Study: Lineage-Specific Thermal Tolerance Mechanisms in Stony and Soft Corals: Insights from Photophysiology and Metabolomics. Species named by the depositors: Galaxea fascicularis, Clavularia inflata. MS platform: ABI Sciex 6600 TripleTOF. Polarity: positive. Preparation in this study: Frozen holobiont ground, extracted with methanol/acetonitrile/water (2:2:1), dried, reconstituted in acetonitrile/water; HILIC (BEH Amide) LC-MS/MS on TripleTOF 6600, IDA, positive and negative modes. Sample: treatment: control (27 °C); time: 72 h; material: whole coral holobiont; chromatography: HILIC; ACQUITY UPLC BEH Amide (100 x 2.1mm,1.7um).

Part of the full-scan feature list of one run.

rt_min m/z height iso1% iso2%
0.28 99.055 1.9e7 - -
0.32 99.055 1.8e7 - -
0.37 578.246 2.5e7 27 -
0.37 582.241 2.3e7 28 -
0.38 409.172 1.7e8 19 3
0.38 504.209 4.1e7 25 -
0.38 457.193 3.4e7 20 -
0.38 453.198 3.2e7 22 -
0.38 395.156 2.2e7 24 -
0.38 376.162 2.1e7 19 -
0.39 635.231 9.4e7 30 -
0.39 679.257 4.7e7 33 8
0.39 771.283 4.1e7 40 12
0.40 803.273 2.8e7 30 8
0.40 789.257 2.5e7 42 10
0.40 524.189 2.1e7 29 -
0.41 646.236 2.5e8 33 8
0.41 549.194 2.5e8 26 -
0.41 632.220 5.8e7 33 -
0.41 554.209 5.2e7 28 5
0.41 764.261 4.3e7 35 11
0.41 750.246 3.9e7 39 13
0.41 510.184 3.8e7 26 -
0.41 478.193 3.0e7 26 -
0.41 794.270 2.3e7 42 11
0.41 808.288 2.2e7 39 -
0.41 535.179 2.1e7 24 -
0.41 917.341 1.6e7 49 -
0.42 521.188 6.1e8 26 5
0.42 678.225 8.9e7 26 7
0.42 664.210 8.2e7 30 8
0.42 424.146 6.2e7 19 -
0.42 413.167 2.7e7 20 -
0.42 903.324 2.0e7 48 14
0.42 543.170 1.8e7 - -
0.43 507.172 9.9e7 24 5
0.43 792.293 5.7e7 38 -
0.43 625.199 2.7e7 32 10
0.43 639.215 2.4e7 29 -
0.43 683.241 2.2e7 31 11
0.43 522.219 2.1e7 22 -
0.45 489.198 2.2e8 24 5
0.45 778.276 6.6e7 39 10
0.45 576.261 4.1e7 32 -
0.45 553.178 4.0e7 25 -
0.45 669.224 2.6e7 30 11
0.45 662.231 1.8e7 32 16
0.45 579.205 1.7e7 26 14
0.46 396.140 6.4e7 20 -
0.46 539.162 4.5e7 25 -
0.46 732.273 3.7e7 40 13
0.46 901.346 3.4e7 47 -
0.46 887.330 2.3e7 41 -
0.46 454.157 1.8e7 - -
0.47 537.183 8.9e7 23 5
0.47 762.283 6.2e7 38 -
0.47 653.230 5.6e7 28 8
0.47 667.246 3.8e7 32 -
0.47 718.257 2.1e7 39 -
0.47 397.172 1.5e7 20 -
0.48 776.298 7.5e7 39 -
0.48 822.304 6.8e7 43 11
0.48 651.251 5.2e7 30 -
0.48 523.168 3.0e7 - -
0.48 947.351 2.9e7 44 14
0.48 961.367 2.6e7 47 15
0.48 832.337 2.3e7 39 14
0.48 596.257 1.9e7 - -
0.48 890.329 1.8e7 - -
0.49 582.241 2.0e8 29 -
0.49 707.289 1.2e8 34 -
0.49 565.214 1.1e8 28 6
0.49 836.319 6.7e7 43 12
0.49 568.225 6.7e7 - -
0.49 440.166 5.2e7 22 -
0.49 412.135 4.4e7 - -
0.49 551.199 4.1e7 26 -
0.49 637.235 3.8e7 35 -
0.49 693.273 3.5e7 31 -
0.49 765.283 3.4e7 46 -
0.49 690.262 2.5e7 32 -
0.49 587.197 2.3e7 25 -
0.49 603.170 1.7e7 26 -
0.50 929.377 9.5e7 - -
0.50 1047.404 3.9e7 52 -
0.50 697.256 3.6e7 31 -
0.50 711.272 3.1e7 34 -
0.50 429.373 2.5e7 - -
0.51 679.282 1.7e9 36 9
0.51 665.267 9.9e8 33 8
0.51 804.329 4.1e8 44 -
0.51 790.314 3.1e8 42 -
0.51 936.371 2.3e8 48 -
0.51 922.355 1.0e8 - -
0.51 701.264 8.1e7 35 -
0.51 951.392 6.0e7 - -
0.51 73.919 4.5e7 - -
0.51 717.238 3.5e7 35 -
0.51 649.271 2.5e7 47 -
0.51 793.317 2.3e7 - -
0.52 811.324 5.6e8 41 12
0.52 825.339 2.7e8 47 -
0.52 549.219 1.0e8 33 6
0.52 654.251 6.6e7 34 14
0.52 647.256 6.4e7 33 -
0.52 687.249 5.3e7 30 -
0.52 633.240 4.6e7 24 -
0.52 640.235 3.6e7 - -
0.52 779.297 3.0e7 - -
0.52 703.222 2.4e7 - -
0.52 635.256 2.1e7 - -
0.52 432.140 1.7e7 - -
0.53 540.219 1.3e9 27 6
0.53 554.234 1.3e9 28 6
0.53 686.276 5.2e8 34 9
0.53 797.308 2.5e8 36 11
0.53 700.292 2.1e8 33 -
0.53 526.203 4.6e7 21 -
0.53 695.277 4.3e7 40 -
0.53 681.260 3.6e7 - -
0.53 576.216 3.6e7 27 -
0.53 674.267 3.1e7 30 -
0.53 519.307 2.8e7 29 -
0.53 676.333 1.6e7 - -
0.54 429.187 2.5e9 22 4
0.54 268.129 4.1e7 15 -
0.54 384.178 2.9e7 - -
0.54 524.225 2.6e7 - -
0.54 510.209 2.2e7 27 -
0.54 334.237 1.8e7 - -
0.54 307.092 1.7e7 - -
0.56 415.171 2.8e9 20 3
0.56 561.229 2.2e8 26 5
0.56 337.103 2.1e8 17 -
0.56 384.148 1.3e8 - -
0.56 265.082 8.8e7 12 -
0.56 355.150 7.5e7 - -
0.56 370.149 7.2e7 - -
0.56 575.245 6.5e7 31 -
0.56 311.124 5.6e7 - -
0.56 309.108 5.3e7 14 -
0.56 337.139 4.5e7 24 -
0.56 305.077 4.2e7 - -
0.56 384.165 3.9e7 - -
0.56 339.155 3.6e7 - -
0.56 556.214 3.3e7 - -
0.56 451.169 3.2e7 - -
0.56 385.161 2.6e7 - -
0.56 584.245 2.6e7 31 -
0.56 399.176 2.0e7 - -
0.56 263.066 1.9e7 - -
0.56 341.134 1.8e7 - -
0.56 219.040 1.8e7 - -
0.56 189.030 1.7e7 - -
0.56 187.014 1.7e7 - -
0.56 217.061 1.6e7 - -
0.57 304.139 2.8e8 14 -
0.57 547.214 2.1e8 28 -
0.57 634.323 6.5e7 44 -
0.57 570.229 6.1e7 23 -
0.57 424.171 5.2e7 19 -
0.57 456.198 4.2e7 23 -
0.57 562.301 3.7e7 27 -
0.57 542.198 3.0e7 - -
0.57 436.172 2.9e7 26 -
0.57 515.188 2.6e7 - -
0.57 412.171 2.1e7 - -
0.57 745.354 1.9e7 53 -
0.57 459.197 1.7e7 - -
0.57 450.187 1.7e7 - -
0.57 574.301 1.6e7 - -
0.57 410.232 1.6e7 - -
0.58 533.255 1.7e8 38 -
0.58 297.185 1.5e8 22 -
0.58 620.307 1.4e8 41 -
0.58 501.208 1.0e8 22 -
0.58 516.198 8.4e7 - -
0.58 533.198 5.9e7 - -
0.58 315.195 5.6e7 - -
0.58 515.224 4.6e7 - -
0.58 528.183 4.2e7 - -
0.58 469.306 3.6e7 - -
0.58 410.156 2.9e7 26 -
0.58 445.182 2.9e7 19 -
0.58 583.414 2.7e7 38 -
0.58 345.254 2.7e7 - -
0.58 361.248 2.4e7 - -
0.58 469.182 2.4e7 - -
0.58 614.256 2.3e7 - -
0.58 535.204 2.3e7 - -
0.58 279.174 1.7e7 - -
0.58 483.198 1.6e7 - -
0.59 290.123 5.7e8 11 2
0.59 391.150 3.3e8 - -
0.59 258.097 2.5e8 12 -
0.59 154.014 7.5e7 - -
0.59 212.055 5.4e7 9 -
0.59 411.176 4.9e7 - -
0.59 403.139 4.7e7 44 11
0.59 136.003 3.4e7 - -
